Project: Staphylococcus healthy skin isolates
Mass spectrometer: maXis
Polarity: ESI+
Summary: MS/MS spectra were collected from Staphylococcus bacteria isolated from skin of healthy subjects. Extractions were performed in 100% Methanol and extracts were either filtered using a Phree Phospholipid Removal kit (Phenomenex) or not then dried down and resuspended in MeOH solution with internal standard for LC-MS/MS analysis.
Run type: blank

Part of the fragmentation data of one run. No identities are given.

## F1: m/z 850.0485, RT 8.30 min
strong (>30%): 808.005
medium (5-30%): 175.989 183.991 245.924 248.925 250.918 262.818 272.946 319.935 328.941 339.929 355.066 368.981 381.300 389.919 399.731 429.951 441.750 451.951 452.934 489.078 563.963 564.936 565.449 640.059 691.441 808.986 809.994

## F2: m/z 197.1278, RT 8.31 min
strong (>30%): 197.130
medium (5-30%): 91.050

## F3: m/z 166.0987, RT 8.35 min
strong (>30%): 166.100
medium (5-30%): 120.082 124.093 148.086
weak (<5%): 131.851

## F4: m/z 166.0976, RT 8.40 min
strong (>30%): 166.101
medium (5-30%): 120.084 124.089 137.064

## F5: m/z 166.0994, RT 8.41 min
strong (>30%): 166.100
medium (5-30%): 124.096 139.121

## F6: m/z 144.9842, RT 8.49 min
strong (>30%): 121.968 144.985
medium (5-30%): 78.981 103.956 131.966
weak (<5%): 123.887

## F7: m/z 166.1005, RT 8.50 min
strong (>30%): 124.090 166.097
medium (5-30%): 121.085

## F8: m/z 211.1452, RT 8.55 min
strong (>30%): 211.147
medium (5-30%): 122.078 138.127 183.148 184.164 194.115

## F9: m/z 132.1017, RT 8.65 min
strong (>30%): 86.097 132.104
medium (5-30%): 121.972

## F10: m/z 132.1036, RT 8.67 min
strong (>30%): 86.097 121.974 132.103
medium (5-30%): 122.055

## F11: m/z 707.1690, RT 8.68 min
strong (>30%): 707.164
medium (5-30%): 223.066 286.009 298.082 299.088 301.062 356.072 357.062 358.080 361.025 371.095 372.102 374.099 430.090 447.136
weak (<5%): 175.150 266.999 287.006 355.100 359.025 362.023 373.096 375.090 431.100 445.116 448.118 704.209 705.208

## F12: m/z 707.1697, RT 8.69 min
strong (>30%): 707.169
medium (5-30%): 223.068 224.060 300.070 301.054 302.050 355.071 357.063 371.102 372.081 373.098 374.087 374.119 431.083 432.085 445.124 447.117 448.117
weak (<5%): 226.051 267.020 286.010 286.808 287.002 375.090 418.988 445.298 446.118 539.074

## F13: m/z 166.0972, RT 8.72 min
strong (>30%): 166.100
medium (5-30%): 124.061 149.064

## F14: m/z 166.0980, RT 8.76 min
strong (>30%): 166.100
medium (5-30%): 120.084 124.091 125.075

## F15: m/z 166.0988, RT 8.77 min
strong (>30%): 166.095
medium (5-30%): 80.955 107.966 120.073 124.024

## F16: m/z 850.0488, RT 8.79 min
strong (>30%): 806.532 807.927 807.985 808.005 808.988 850.037
medium (5-30%): 118.974 190.907 203.126 211.059 225.026 227.936 248.921 307.233 321.930 341.994 347.918 353.123 359.836 359.936 387.014 441.993 451.949 539.675 675.999 802.635 807.886 808.730

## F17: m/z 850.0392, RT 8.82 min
strong (>30%): 675.980 808.000 850.043
medium (5-30%): 236.959 254.973 267.020 277.972 299.069 299.936 308.961 319.947 320.897 329.985 341.933 344.927 348.982 392.098 431.935 480.006 543.904 676.039 695.993 792.557 806.154 808.857 808.974 809.025 810.039

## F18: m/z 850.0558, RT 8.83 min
strong (>30%): 807.997
medium (5-30%): 80.951 154.984 161.949 190.902 197.134 228.915 233.180 245.922 288.008 297.938 299.069 299.935 342.769 351.821 359.027 380.179 386.947 431.941 451.974 466.419 543.880 552.015 577.977 594.569 675.987 807.912 808.998

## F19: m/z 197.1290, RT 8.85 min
strong (>30%): 180.103 197.131
medium (5-30%): 80.951 155.072

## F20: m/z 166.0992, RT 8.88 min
strong (>30%): 124.091

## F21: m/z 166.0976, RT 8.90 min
strong (>30%): 120.075 125.068 148.084
medium (5-30%): 124.087 154.084

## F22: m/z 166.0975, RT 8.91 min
strong (>30%): 166.100
medium (5-30%): 120.057 120.077
weak (<5%): 116.980

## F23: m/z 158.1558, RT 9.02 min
strong (>30%): 99.081 158.153
medium (5-30%): 98.059

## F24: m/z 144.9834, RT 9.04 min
strong (>30%): 121.965 144.986
medium (5-30%): 88.078 103.943 122.100 122.960 131.934

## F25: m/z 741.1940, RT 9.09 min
strong (>30%): 239.092 299.063 300.062 355.072 359.027 415.037 503.117
medium (5-30%): 167.057 225.026 281.048 282.050 283.043 295.105 326.963 344.974 356.076 360.012 361.020 369.132 373.076 429.093 430.076 431.090 447.096 503.090 504.100 505.108 685.434

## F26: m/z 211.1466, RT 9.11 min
strong (>30%): 211.147
medium (5-30%): 155.164 166.117
weak (<5%): 165.170

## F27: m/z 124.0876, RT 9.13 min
strong (>30%): 124.088
weak (<5%): 123.098 124.042 124.114

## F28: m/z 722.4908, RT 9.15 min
strong (>30%): 439.193 495.264 551.324 663.453 664.430
medium (5-30%): 161.084 215.127 231.090 273.048 327.077 328.088 353.842 364.161 383.149 440.240 454.355 496.275 497.270 551.245 607.396 609.393 641.411 664.390 665.443 665.482 674.387 685.439 719.304

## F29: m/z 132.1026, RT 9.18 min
strong (>30%): 132.104
medium (5-30%): 86.096

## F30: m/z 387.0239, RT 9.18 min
strong (>30%): 190.906 260.794
medium (5-30%): 190.865 219.107 267.118 300.068 341.174 385.226 385.274

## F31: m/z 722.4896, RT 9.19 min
strong (>30%): 383.142 495.251 497.260 551.327 608.415 663.448 664.450
medium (5-30%): 109.077 197.063 215.165 311.128 327.079 439.108 439.220 440.228 493.224 496.215 496.280 534.081 534.311 552.156 552.338 553.409 607.394 609.418 666.473 685.432 707.418

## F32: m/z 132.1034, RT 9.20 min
strong (>30%): 132.101
medium (5-30%): 86.097 121.935 121.950 121.969

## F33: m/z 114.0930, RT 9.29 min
strong (>30%): 114.093
medium (5-30%): 114.053

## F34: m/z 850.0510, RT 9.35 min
strong (>30%): 808.005 850.056
medium (5-30%): 173.155 203.121 206.056 233.175 236.051 239.098 269.008 297.101 355.068 371.067 371.110 392.939 445.022 451.939 519.124 523.952 543.336 576.497 617.376 637.006 675.982 789.967 807.916 808.982 809.013 809.996

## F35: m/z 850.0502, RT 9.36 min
strong (>30%): 355.066 675.987 807.896 808.004 809.004
medium (5-30%): 117.087 208.038 212.914 236.954 249.112 267.107 285.010 317.938 319.917 325.127 349.239 357.067 363.932 391.277 391.986 461.096 480.113 543.661 543.920 552.979 655.981 808.224 808.845

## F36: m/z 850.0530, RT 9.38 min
strong (>30%): 675.989 808.003 850.047
medium (5-30%): 131.077 166.102 209.010 217.075 233.184 236.966 251.125 259.117 297.933 320.912 339.936 355.081 371.082 372.083 413.287 441.998 445.105 446.111 466.330 563.971 675.938 695.988 808.964 809.005 847.660

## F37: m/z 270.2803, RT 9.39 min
strong (>30%): 270.282
medium (5-30%): 101.064 165.130 211.130 212.137
weak (<5%): 211.144 233.186

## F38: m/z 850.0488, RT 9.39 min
strong (>30%): 808.005 850.044
medium (5-30%): 115.079 132.104 154.075 160.140 218.963 233.171 245.934 249.901 265.024 355.074 359.947 371.065 372.106 439.994 445.112 451.947 471.966 519.263 675.959 697.005 765.959 807.831 809.014 809.980 846.469 847.562

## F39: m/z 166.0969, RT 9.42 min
strong (>30%): 166.100
medium (5-30%): 84.047 124.089 138.120

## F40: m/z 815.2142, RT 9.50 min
strong (>30%): 299.065 355.074
medium (5-30%): 149.043 167.056 225.040 227.042 239.092 240.095 251.974 281.053 282.049 295.105 299.021 300.058 301.063 313.120 326.965 356.079 357.072 359.035 373.051 373.077 374.085 415.031 417.023 429.082 503.107 504.104

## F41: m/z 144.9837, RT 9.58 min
strong (>30%): 121.969
medium (5-30%): 103.955 121.887 121.939

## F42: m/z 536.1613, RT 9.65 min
strong (>30%): 267.111 281.048 282.281 299.060 300.051 301.056 503.116
medium (5-30%): 97.051 147.066 167.059 184.210 184.949 197.080 239.075 240.042 269.289 281.293 299.299 321.139 326.978 355.047 363.812 382.409 417.012 480.084 489.813 519.109 533.421

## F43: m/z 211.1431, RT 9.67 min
strong (>30%): 98.062 153.095 183.129
medium (5-30%): 193.143 204.931

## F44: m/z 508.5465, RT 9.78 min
strong (>30%): 508.546
medium (5-30%): 155.074 183.155 253.262 254.255 256.221 256.264 282.271 311.176 326.356 333.098
weak (<5%): 179.110 183.210 207.156 283.281 285.297 305.107 310.306 310.754 319.208 343.130 425.002 471.315 475.282

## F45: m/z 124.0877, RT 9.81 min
strong (>30%): 124.087
weak (<5%): 123.053 123.077 123.963

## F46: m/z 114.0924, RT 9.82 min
strong (>30%): 114.093
medium (5-30%): 96.083

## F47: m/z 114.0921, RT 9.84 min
strong (>30%): 114.091
medium (5-30%): 92.947

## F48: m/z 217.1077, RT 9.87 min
strong (>30%): 80.947 114.101 117.958 133.926 161.972 173.102 174.956 176.930 176.954 194.973 201.145

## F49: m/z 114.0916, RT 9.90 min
strong (>30%): 114.093
medium (5-30%): 114.034 114.057 114.074

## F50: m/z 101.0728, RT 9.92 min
strong (>30%): 101.072
weak (<5%): 100.110

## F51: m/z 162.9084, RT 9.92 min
strong (>30%): 138.977

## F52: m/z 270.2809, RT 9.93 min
strong (>30%): 230.141 231.013 231.118
medium (5-30%): 189.117 216.007 218.018 230.030 232.034 246.046 254.058 254.246

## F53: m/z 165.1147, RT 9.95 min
strong (>30%): 165.116
medium (5-30%): 84.959 120.083 124.080 133.929 133.979 142.967 143.949 143.999 145.935 148.091 149.088 151.939 153.967 154.981 161.999 162.012
weak (<5%): 162.863

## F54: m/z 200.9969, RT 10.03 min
strong (>30%): 177.979
medium (5-30%): 101.952 101.966 115.979 129.967 133.996 141.956 149.987 159.965 161.997 176.962 178.952 178.980 179.959 194.963 196.970
weak (<5%): 133.975 158.974 179.999
